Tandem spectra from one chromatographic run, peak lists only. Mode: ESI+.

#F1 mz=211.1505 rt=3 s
97.0348:310 98.0534:566 99.0588:158 108.0755:239 113.0325:127 114.0876:587 115.0535:999 116.0512:137 126.1240:183 137.0621:46 138.1216:116 140.0522:130 141.0626:200 150.1120:158 168.0894:148

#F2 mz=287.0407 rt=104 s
109.0976:999 123.0680:950 138.9160:292 161.0563:585 165.0455:219 173.0400:853 274.1354:390

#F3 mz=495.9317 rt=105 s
287.0295:605 305.0464:999 310.9398:494 315.1121:504 318.8900:777 324.8890:605 328.0712:484 360.8623:555 378.8822:636 399.0186:696 399.9296:636 410.8822:919 418.8700:525 425.9181:555 428.8773:827 454.9025:656 472.9511:706 490.9301:525

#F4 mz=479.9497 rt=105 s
82.9782:211 279.0239:215 280.1517:246 283.9838:242 287.0454:282 316.8998:224 324.8873:372 327.1363:197 340.8930:215 360.9206:591 362.9307:318 363.9557:255 378.9274:999 385.9718:372 396.9181:237 401.9466:273 416.9095:202 454.9057:363

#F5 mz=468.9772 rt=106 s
177.0194:154 258.9874:158 276.0002:166 315.9495:113 328.9709:132 333.9641:298 334.9651:215 335.9607:172 351.9709:894 352.9812:152 369.9916:999 370.9889:334 371.9890:259 374.9864:442 375.9578:115 394.9947:118 416.9907:132 424.9386:128

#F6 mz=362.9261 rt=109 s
132.9287:382 281.0775:245 288.1471:548 293.1990:88 298.1469:372 318.1308:284 361.2435:999

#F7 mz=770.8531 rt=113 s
158.9600:75 181.0156:50 196.9992:78 272.9343:48 294.9410:504 362.9247:948 363.9198:71 430.9154:999 431.9147:134 432.9616:74 441.0243:54 498.9048:291 558.8616:57 566.8739:107 603.9736:53 634.8524:65 670.8734:59 702.8790:69

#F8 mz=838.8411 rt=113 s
294.9332:240 362.9184:465 363.6801:178 430.9119:999 431.9145:315 437.0044:164 437.1817:178 498.9696:650 499.9038:226 500.9068:527 566.9051:773 567.0535:205 567.8962:322 569.8201:178 635.9180:205 639.3619:157 768.8577:233 772.8492:267

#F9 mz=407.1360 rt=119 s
96.0496:73 108.0391:181 140.0824:226 180.1236:215 266.1135:220 268.1439:243 283.0884:209 289.0445:231 305.9314:186 313.0402:158 324.2029:181 327.2900:186 333.8633:999 334.6836:130 334.8459:40 360.1212:209

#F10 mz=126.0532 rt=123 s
96.0750:115 107.9742:63 108.0422:999 124.0741:135

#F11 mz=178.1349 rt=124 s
93.0552:327 94.0622:374 97.0654:216 105.0591:202 106.0562:509 107.0619:419 108.0782:752 109.0804:706 117.0558:277 118.0534:234 119.0294:176 120.0815:199 121.0743:314 132.0714:156 133.0740:346 134.0805:183 135.0919:247 178.1379:999

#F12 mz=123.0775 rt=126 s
96.0565:911 109.0418:999

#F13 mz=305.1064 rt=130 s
92.0453:34 95.0537:35 98.9733:40 108.0460:72 110.0713:89 122.0681:117 123.0813:126 124.0884:187 126.0557:67 136.0905:43 143.0714:47 146.0722:52 150.0748:39 162.1308:43 277.1115:257 279.0988:49 287.0869:51 305.1051:999

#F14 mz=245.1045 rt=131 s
94.0238:74 97.0282:43 97.0761:52 98.0560:104 110.0599:102 111.0490:44 121.0750:45 125.0711:999 126.0653:112 127.0489:42 157.0718:36 181.1031:307

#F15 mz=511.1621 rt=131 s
122.0722:38 123.0714:43 136.0621:438 137.0665:32 266.1174:79 267.0784:999 268.1038:758 269.0930:140 270.0912:51 305.1003:32

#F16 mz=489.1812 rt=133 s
97.0307:86 101.0519:61 108.0392:130 122.0667:54 123.0826:109 125.0693:999 130.0383:350 136.0639:85 153.0939:69 181.0987:348 245.1161:129 246.1062:77 247.0648:82 267.0834:237 268.0862:59 271.1045:87 317.0278:62 380.1453:56

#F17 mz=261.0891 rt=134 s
96.0348:215 98.0601:226 103.0539:370 105.0693:232 107.0593:210 108.0391:999 109.1044:237 116.0579:237 120.0452:276 123.0608:215 124.0739:281 125.0676:629 126.0397:331 134.0712:281 139.0979:221 144.0426:292 243.0939:226 246.1600:210

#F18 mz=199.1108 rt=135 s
92.0490:407 98.0639:426 98.8541:166 99.0368:342 107.0925:342 109.0791:398 109.1301:314 114.9437:518 117.0503:435 123.0746:389 125.0717:999 127.0579:370 128.1176:462 130.0589:444 137.1247:351 192.0916:120

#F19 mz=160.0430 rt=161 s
98.0022:401 99.9415:98 100.0177:999 100.9981:285 108.0753:518 122.8598:107 128.0320:785 129.0450:392 129.1718:80

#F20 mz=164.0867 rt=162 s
79.0653:213 92.0434:207 94.0385:999 100.0732:473 103.0549:510 107.0350:260 108.0457:664 109.0486:175 117.0460:181 118.0386:260 120.0537:303 122.0843:181 123.0740:574 133.0420:308 146.0744:399 148.0560:197 149.0651:276 164.0840:175

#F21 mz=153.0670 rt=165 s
93.0556:260 95.0428:142 106.0719:280 108.0481:336 109.0442:73 110.0618:129 134.0545:86 136.0744:999 137.0856:162 138.0614:109 138.9075:40

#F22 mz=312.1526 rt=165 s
88.0157:30 93.0649:34 97.0243:136 98.0596:81 103.0096:40 107.0786:46 108.0488:61 109.0558:63 134.0553:76 136.0575:115 279.2762:34 292.0854:33 293.0134:33 294.1574:35 296.0827:41 296.1749:45 310.1825:33 312.1496:999

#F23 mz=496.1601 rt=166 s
109.0337:31 136.0603:738 137.0577:64 252.0824:33 267.0807:231 268.1049:999 269.0976:149 283.0623:31 348.1353:33

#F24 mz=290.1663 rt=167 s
103.0463:200 106.0631:671 108.0393:336 111.0675:240 123.0778:360 124.0960:240 137.0653:280 138.0592:368 141.0912:264 183.0592:288 235.1460:272 262.1956:216 271.0737:224 273.1311:471 274.0775:232 274.1958:240 288.0965:368 288.1996:999

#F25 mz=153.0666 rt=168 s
93.0525:743 94.0609:146 95.0601:61 108.0388:320 108.0936:241 110.0533:79 110.9405:55 113.1096:49 117.0601:73 118.0695:113 135.0430:49 136.0759:999

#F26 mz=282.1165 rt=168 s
106.0396:933 107.0076:175 107.1024:265 108.0458:475 109.0493:397 110.0610:313 115.0356:283 122.0696:271 124.0726:445 130.0924:175 133.0519:211 251.1060:150 262.1225:199 264.0801:337 266.0664:999 266.1897:193 267.0687:451 280.1319:271

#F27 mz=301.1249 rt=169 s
95.0530:493 96.0357:506 98.0551:679 99.9762:519 106.0309:652 110.0806:773 111.0354:666 117.1063:546 120.0512:586 124.0746:666 126.0495:573 129.0932:679 134.0567:639 142.0601:466 156.0901:559 273.1421:479 283.1144:999 284.1906:573

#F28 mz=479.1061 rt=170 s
96.0409:247 124.0828:211 125.0810:197 126.0720:247 133.0437:270 136.0639:848 250.1008:293 251.0442:999 252.1050:220 253.0686:339 267.0712:513 268.0398:353 269.0835:234 293.0231:238 296.1068:202 318.0188:243 350.0349:403 352.2635:206

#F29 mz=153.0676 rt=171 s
90.0263:264 91.0471:233 93.0563:176 94.0634:378 106.0689:280 107.0786:269 108.0474:357 108.0893:378 117.0580:269 136.0373:999 137.0062:41 138.0345:109

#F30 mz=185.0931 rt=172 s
94.0592:392 99.0597:357 100.0665:401 100.9764:196 109.0567:678 110.0840:446 116.0463:321 116.9684:285 117.0483:232 122.0182:419 126.0346:214 137.0822:312 141.0696:999 157.0866:339

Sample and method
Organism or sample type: Bacteria (unidentified marine isolate)
Mass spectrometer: micrOTOF-Q II
Preparation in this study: Cultures in A1 liquid medium extracted with ethyl acetate; reverse phase C18 LC-MS on micrOTOF-Q II, electrospray positive mode.
Study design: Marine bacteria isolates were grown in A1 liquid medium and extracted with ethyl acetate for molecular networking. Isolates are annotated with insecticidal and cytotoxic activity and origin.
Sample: material: bacterial culture extract; extract: ethyl acetate; insecticidal activity class: C; medium: A1 liquid medium; method: C18 reverse phase, ESI positive, micrOTOF-Q II
Data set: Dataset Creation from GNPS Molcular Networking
